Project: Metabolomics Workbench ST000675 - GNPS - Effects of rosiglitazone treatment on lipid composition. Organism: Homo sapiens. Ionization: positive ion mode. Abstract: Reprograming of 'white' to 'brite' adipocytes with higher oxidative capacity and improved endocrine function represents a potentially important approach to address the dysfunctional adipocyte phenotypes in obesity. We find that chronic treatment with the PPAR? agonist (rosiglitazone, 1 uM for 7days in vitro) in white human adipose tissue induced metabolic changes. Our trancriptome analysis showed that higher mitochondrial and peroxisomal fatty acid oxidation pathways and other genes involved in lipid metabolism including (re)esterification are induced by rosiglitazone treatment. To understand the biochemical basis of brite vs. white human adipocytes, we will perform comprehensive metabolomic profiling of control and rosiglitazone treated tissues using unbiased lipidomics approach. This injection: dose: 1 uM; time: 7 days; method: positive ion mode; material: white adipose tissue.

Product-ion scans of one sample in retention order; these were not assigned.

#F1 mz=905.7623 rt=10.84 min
Large (above 30% of base peak):
606.5505 605.5477 604.5363 603.5328
Medium (5-30%):
632.5685 578.5220 608.5676 631.5649 577.5182 888.8077 607.5660 576.5058
Small (below 5%):
575.5028

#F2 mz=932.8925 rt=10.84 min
Large (above 30% of base peak):
633.5720 632.5679 604.5373 605.5407 603.5286 631.5610 635.5869
Medium (5-30%):
634.5843 602.5207 915.8271 630.5522 601.5176 606.5511 607.5575
Small (below 5%):
629.5476 659.5883

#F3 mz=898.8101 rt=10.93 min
Large (above 30% of base peak):
601.5167 599.5021 881.7518
Medium (5-30%):
603.5366 577.5182 627.5338
Small (below 5%):
575.5028 625.5169

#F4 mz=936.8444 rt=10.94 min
Large (above 30% of base peak):
636.5859 635.5846 634.5763 607.5524 637.5924 606.5445 608.5546 633.5702
Medium (5-30%):
609.5598 605.5388 662.6031 651.5334 919.8525 661.5983 580.5242 579.5157 663.6049 604.5341 632.5624 578.5138 631.5663
Small (below 5%):
660.5930

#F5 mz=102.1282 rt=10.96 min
Large (above 30% of base peak):
102.1295
Medium (5-30%):
60.0486 58.0687 74.0990 60.0840
Small (below 5%):
72.0830

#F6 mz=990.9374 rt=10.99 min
Large (above 30% of base peak):
990.9297
Medium (5-30%):
102.1292
Small (below 5%):
973.8566 625.5223 74.0994 645.6249 88.1129

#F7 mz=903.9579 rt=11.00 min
Large (above 30% of base peak):
604.5375 603.5341
Medium (5-30%):
602.5221 606.5526 886.7915 601.5203 605.5477

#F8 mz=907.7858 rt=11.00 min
Large (above 30% of base peak):
606.5516 608.5668 605.5482 607.5643 634.5837 578.5209
Medium (5-30%):
577.5177 633.5803

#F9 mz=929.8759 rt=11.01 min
Large (above 30% of base peak):
630.5480 602.5210 632.5707 629.5470
Medium (5-30%):
912.8062 604.5397 601.5157 631.5626 603.5284 628.5331
Small (below 5%):
606.5506 627.5291 656.5695 600.5058

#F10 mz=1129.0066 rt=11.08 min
Large (above 30% of base peak):
1129.0050 855.7401 575.5018
Medium (5-30%):
573.4865 599.5015 601.5173 577.5172 829.7245 857.7572 549.4870 603.5336 551.5018
Small (below 5%):
1111.9781 837.7277 883.7645 547.4708

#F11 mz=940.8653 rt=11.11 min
Large (above 30% of base peak):
940.8572 601.5156
Medium (5-30%):
575.5013 603.5318 593.5851 923.8387 573.4802 655.5640 657.5793 683.5986 591.5707 639.5648 641.5819 599.5043
Small (below 5%):
627.5319 629.5450 653.5462 619.6031 577.5214 322.3418

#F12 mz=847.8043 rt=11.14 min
Large (above 30% of base peak):
576.5048 550.4886 574.4895 548.4721 549.4871 575.4995 573.4857
Medium (5-30%):
602.5200 547.4705 591.5691 565.5546 830.7296 601.5195 577.5141 552.5063
Small (below 5%):
604.5298
